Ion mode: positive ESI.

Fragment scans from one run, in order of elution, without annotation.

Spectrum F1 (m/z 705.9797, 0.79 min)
Mass	intensity
602.025	74
622.038	64
644.007	1000
645.017	144
685.981	52
705.980	221

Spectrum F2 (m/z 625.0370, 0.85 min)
Mass	intensity
331.954	13
393.971	25
413.978	16
415.972	15
455.986	22
475.995	22
477.990	42
540.006	111
541.009	18
558.016	34
622.029	1000
623.032	169

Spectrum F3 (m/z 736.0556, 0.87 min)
Mass	intensity
115.037	107
131.002	267
149.011	69
377.022	78
602.043	58
622.030	345
623.023	63
644.009	1000
645.017	270
646.011	70

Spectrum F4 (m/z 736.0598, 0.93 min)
Mass	intensity
115.036	91
131.001	223
149.012	131
377.019	256
539.990	59
622.027	643
623.032	88
624.039	54
644.011	1000
645.009	177
697.988	53

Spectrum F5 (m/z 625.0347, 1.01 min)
Mass	intensity
331.955	12
393.972	26
413.977	13
415.974	16
455.988	19
475.994	24
477.991	46
540.006	114
541.009	16
558.017	37
622.029	1000
623.032	172

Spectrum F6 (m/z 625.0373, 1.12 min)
Mass	intensity
331.954	13
351.962	11
393.972	26
413.977	16
415.972	15
455.988	20
475.995	28
477.990	47
540.006	113
541.010	14
558.016	38
622.029	1000
623.031	181

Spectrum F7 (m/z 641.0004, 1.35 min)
Mass	intensity
602.021	1000

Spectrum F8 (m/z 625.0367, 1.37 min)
Mass	intensity
331.955	13
351.961	10
393.970	27
413.978	18
415.972	15
455.986	20
475.995	25
477.990	41
540.007	113
541.009	16
558.017	42
622.029	1000
623.032	182

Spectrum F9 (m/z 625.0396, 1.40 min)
Mass	intensity
331.954	14
393.971	24
413.976	14
415.974	16
455.988	21
475.994	22
477.990	39
540.007	114
541.010	15
558.016	37
622.029	1000
623.032	172

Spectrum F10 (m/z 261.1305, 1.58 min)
Mass	intensity
131.001	309
149.011	60
166.977	38
261.131	1000

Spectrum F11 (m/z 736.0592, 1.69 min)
Mass	intensity
115.037	137
131.003	181
377.018	74
602.017	105
603.020	43
622.028	387
623.040	64
644.012	1000
645.021	99

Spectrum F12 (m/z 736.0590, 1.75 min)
Mass	intensity
98.977	59
115.034	113
131.000	240
149.013	98
377.023	53
602.029	90
622.024	475
623.024	59
644.009	1000
645.016	140

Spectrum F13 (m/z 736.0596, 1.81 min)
Mass	intensity
115.037	111
131.002	247
149.013	48
377.014	77
622.028	326
641.005	46
644.011	1000
645.006	145

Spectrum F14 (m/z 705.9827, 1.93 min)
Mass	intensity
88.077	50
582.012	52
602.025	111
644.009	1000
645.012	143
685.955	55
685.999	45
705.987	214

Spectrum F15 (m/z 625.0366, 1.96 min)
Mass	intensity
331.954	15
351.961	10
393.971	25
413.977	16
415.973	14
455.988	20
475.995	24
477.990	47
540.006	110
541.010	16
558.016	36
622.029	1000
623.032	169

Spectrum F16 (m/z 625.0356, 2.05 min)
Mass	intensity
331.954	12
393.971	26
413.978	14
415.973	14
455.987	20
475.995	22
477.990	40
540.006	112
541.011	13
558.016	35
622.029	1000
623.031	176

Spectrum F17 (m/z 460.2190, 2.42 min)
Mass	intensity
102.091	61
123.116	235
131.002	49
145.049	137
183.150	121
184.156	49
202.109	1000
203.056	203
211.146	123
247.127	108
260.113	720
261.117	107
286.128	66
344.180	116
345.188	63
457.262	66
460.219	266

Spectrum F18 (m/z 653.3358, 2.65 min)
Mass	intensity
89.060	11
133.086	25
156.012	16
177.110	17
285.023	10
328.985	13
330.981	8
635.375	11
651.287	7
653.336	1000

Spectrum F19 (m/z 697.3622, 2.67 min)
Mass	intensity
89.058	13
133.087	29
177.112	14
679.414	12
697.361	1000

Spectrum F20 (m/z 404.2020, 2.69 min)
Mass	intensity
69.032	9
89.059	19
99.044	29
133.088	8
147.040	9
151.039	13
155.068	12
161.066	13
163.031	9
164.984	9
177.051	8
182.066	8
183.076	10
207.055	16
233.069	34
234.070	8
238.097	10
251.083	8
260.108	13
277.097	20
303.139	17
305.158	13
331.171	15
347.168	28
349.184	22
375.199	24
379.187	9
379.686	9
391.195	37
393.210	10
401.194	23
401.695	42
402.198	16
404.201	1000

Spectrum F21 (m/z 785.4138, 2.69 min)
Mass	intensity
785.262	6
785.414	1000

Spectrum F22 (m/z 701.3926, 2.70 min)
Mass	intensity
86.097	10
151.040	18
644.004	62
697.357	13
698.225	9
698.368	83
699.366	54
701.392	1000

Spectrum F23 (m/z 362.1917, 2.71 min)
Mass	intensity
73.028	897
87.047	343
89.059	1000
99.046	252
102.070	283
131.000	274
133.089	875
202.111	517
206.114	598
218.118	283
246.038	302
317.200	243
321.079	268
344.124	268
360.174	268
362.193	501

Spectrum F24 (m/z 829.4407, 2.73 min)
Mass	intensity
89.061	11
133.083	13
177.113	17
442.296	11
622.021	10
811.480	11
827.384	10
829.440	1000

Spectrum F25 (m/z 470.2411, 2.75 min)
Mass	intensity
89.059	22
99.045	9
107.045	5
110.070	7
133.086	12
137.061	12
144.076	7
147.044	15
151.039	9
152.043	7
155.066	7
175.094	6
180.100	13
206.118	23
208.097	13
233.073	7
244.139	6
279.109	7
305.158	6
321.122	7
324.188	11
325.142	5
346.163	12
347.168	8
349.187	7
393.212	6
411.108	16
435.216	8
467.230	42
467.736	37
468.234	14
468.734	9
470.242	1000

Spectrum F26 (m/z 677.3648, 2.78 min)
Mass	intensity
89.060	19
133.087	27
177.111	12
217.105	6
261.132	6
305.159	6
349.188	6
393.212	6
437.236	9
481.265	7
674.355	94
674.857	67
675.359	27
675.860	10
677.363	1000

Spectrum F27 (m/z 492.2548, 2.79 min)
Mass	intensity
87.046	33
89.059	82
100.053	27
133.088	60
145.018	35
147.045	59
163.033	27
177.114	53
189.049	58
207.056	33
218.119	29
233.073	64
233.163	31
243.120	26
261.127	27
277.093	52
349.180	45
394.219	36
397.172	43
470.218	30
473.919	33
474.251	27
477.234	54
479.235	84
481.257	42
488.923	48
489.250	130
492.253	1000

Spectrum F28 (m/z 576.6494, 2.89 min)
Mass	intensity
87.044	69
89.061	160
111.044	47
123.116	64
124.076	49
133.086	173
137.060	118
140.069	109
151.040	70
175.101	45
177.110	49
216.124	100
247.141	47
261.128	99
305.160	62
343.163	71
349.183	64
360.167	52
377.095	49
437.234	76
481.264	129
482.263	51
525.294	126
526.292	56
532.951	48
569.316	106
573.303	55
574.200	47
574.288	135
574.635	135
574.969	150
576.642	1000

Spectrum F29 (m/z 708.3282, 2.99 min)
Mass	intensity
70.067	21
137.061	29
147.045	113
151.040	287
152.071	22
258.153	24
259.096	38
299.103	26
301.118	26
337.098	20
339.123	28
340.153	26
341.158	26
343.159	26
349.150	22
368.148	59
396.129	41
396.179	573
397.182	117
398.196	32
410.196	95
411.206	48
439.225	25
467.257	270
468.260	86
469.258	22
499.178	42
611.278	175
612.286	45
613.290	1000
614.295	475
615.298	70
665.247	25
706.231	34
706.314	87
708.329	834

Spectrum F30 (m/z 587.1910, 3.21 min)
Mass	intensity
89.060	64
133.085	78
137.060	224
147.047	56
151.039	1000
166.088	57
175.038	100
199.038	61
231.066	292
233.079	73
239.072	55
257.079	68
259.097	73
283.100	67
297.113	126
299.138	122
301.156	66
343.167	121
346.189	89
348.206	130
361.145	62
391.121	77
392.199	93
401.139	56
406.209	136
417.134	81
421.237	191
422.242	67
429.135	79
463.139	74
464.218	835
465.225	519
466.232	300
467.235	70
553.185	71
558.017	125

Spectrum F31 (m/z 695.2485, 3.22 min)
Mass	intensity
125.059	32
137.060	163
151.039	1000
152.044	79
153.048	20
163.037	33
175.076	28
193.050	51
203.070	26
211.061	54
217.087	18
259.096	154
260.099	22
277.083	26
291.103	19
297.109	21
307.098	24
309.112	90
321.110	32
325.102	19
335.128	21
337.100	23
339.125	25
340.124	17
341.132	19
343.161	25
347.130	30
362.114	20
364.123	18
377.136	26
471.142	125
472.147	21
481.159	26
483.182	52
499.173	47
525.187	23

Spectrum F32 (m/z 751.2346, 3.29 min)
Mass	intensity
73.029	53
87.044	80
89.061	114
102.067	43
124.081	167
133.085	387
144.076	77
146.094	60
147.044	38
151.038	146
159.101	36
166.089	97
177.111	203
188.101	66
199.095	36
221.138	47
227.066	86
232.130	66
375.199	41
379.114	550
380.118	121
395.111	1000
396.115	247
397.111	67
398.341	72
569.312	35
604.300	104
748.221	43
748.614	96
748.826	105
749.018	146
749.088	35
749.219	157
749.420	58
749.615	93
751.231	169

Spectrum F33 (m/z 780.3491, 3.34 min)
Mass	intensity
133.085	17
137.062	15
146.092	13
147.045	128
151.040	91
204.090	22
208.098	291
209.105	24
279.175	24
280.169	14
309.185	11
339.119	16
395.111	13
396.183	62
397.189	26
410.199	42
411.198	19
467.255	21
484.280	36
485.284	14
510.277	12
614.284	14
616.300	160
617.302	83
618.311	26
630.319	28
632.290	19
633.300	25
634.312	1000
635.317	441
636.317	75
749.238	12
751.234	17
777.297	38
780.348	73

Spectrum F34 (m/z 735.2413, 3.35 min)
Mass	intensity
131.003	53
147.041	73
151.038	270
151.077	100
297.098	73
363.089	50
379.111	126
497.160	54
512.210	48
582.181	53
622.028	57
644.009	176
717.241	64
718.209	63
732.213	145
733.225	1000
735.240	470

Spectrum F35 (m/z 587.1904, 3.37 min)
Mass	intensity
89.059	10
133.086	16
137.060	16
151.039	1000
152.042	65
189.056	15
195.081	50
223.077	38
227.108	31
228.109	15
231.064	10
240.078	27
241.083	11
255.067	12
255.102	248
256.105	61
257.115	26
283.097	381
284.099	64
285.109	11
297.109	13
339.116	12
343.167	17
348.212	10
359.130	10
362.116	30
389.141	27
407.149	224
408.153	71
409.150	11
464.217	27
465.224	21
558.017	41
584.166	31
585.158	14

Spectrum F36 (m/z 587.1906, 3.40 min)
Mass	intensity
133.086	23
137.059	12
151.039	1000
152.044	83
195.080	42
217.090	12
223.075	25
224.081	14
227.106	33
237.091	12
240.077	15
255.101	188
256.105	54
283.097	220
284.100	35
285.109	13
311.089	14
343.165	33
389.138	20
407.148	120
408.155	32
435.146	13
463.138	13
464.215	22
465.224	21
558.020	33
584.169	17
585.172	12

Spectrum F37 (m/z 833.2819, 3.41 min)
Mass	intensity
137.060	31
151.039	1000
152.043	84
153.053	114
187.078	17
259.097	31
285.076	18
286.080	21
299.094	21
301.102	19
309.111	16
312.100	16
321.113	18
323.133	23
325.109	38
339.124	17
391.114	18
393.134	17
405.136	19
497.155	25
499.167	21
514.152	21
527.171	18
529.188	31
551.164	17
557.175	21
663.211	35
679.213	27
681.145	16
681.233	151
682.234	57
683.241	16
693.236	25
795.238	17
813.257	35

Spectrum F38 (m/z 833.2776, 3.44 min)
Mass	intensity
147.040	18
151.039	1000
152.043	107
153.055	177
259.098	74
297.109	15
299.092	38
325.109	28
326.105	21
327.085	23
339.130	20
359.131	14
389.145	18
391.117	14
391.157	13
449.146	17
459.139	17
497.157	14
498.155	13
511.171	18
513.162	16
515.172	20
529.175	24
530.200	13
541.185	13
557.173	18
663.204	21
679.214	27
681.232	188
682.235	105
683.234	26
693.233	17
813.260	38
814.251	26
815.237	15
831.275	14

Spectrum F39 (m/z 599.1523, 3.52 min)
Mass	intensity
124.083	74
151.039	322
163.076	61
177.090	55
231.065	85
367.091	70
499.174	55
596.210	72
597.210	56
599.153	1000

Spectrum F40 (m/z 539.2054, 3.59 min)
Mass	intensity
131.048	16
137.061	116
138.063	16
151.039	1000
152.044	46
163.076	24
175.075	71
187.075	16
191.070	159
192.073	43
201.091	32
291.101	20
303.105	23
304.108	15
307.097	19
309.112	19
315.101	24
317.118	109
318.124	20
321.112	109
322.118	24
327.091	14
333.113	60
334.115	20
335.126	67
336.131	23
346.118	14
347.128	70
348.129	23
349.142	50
350.147	19
359.129	70
361.145	18
387.122	15
417.134	18
419.143	14
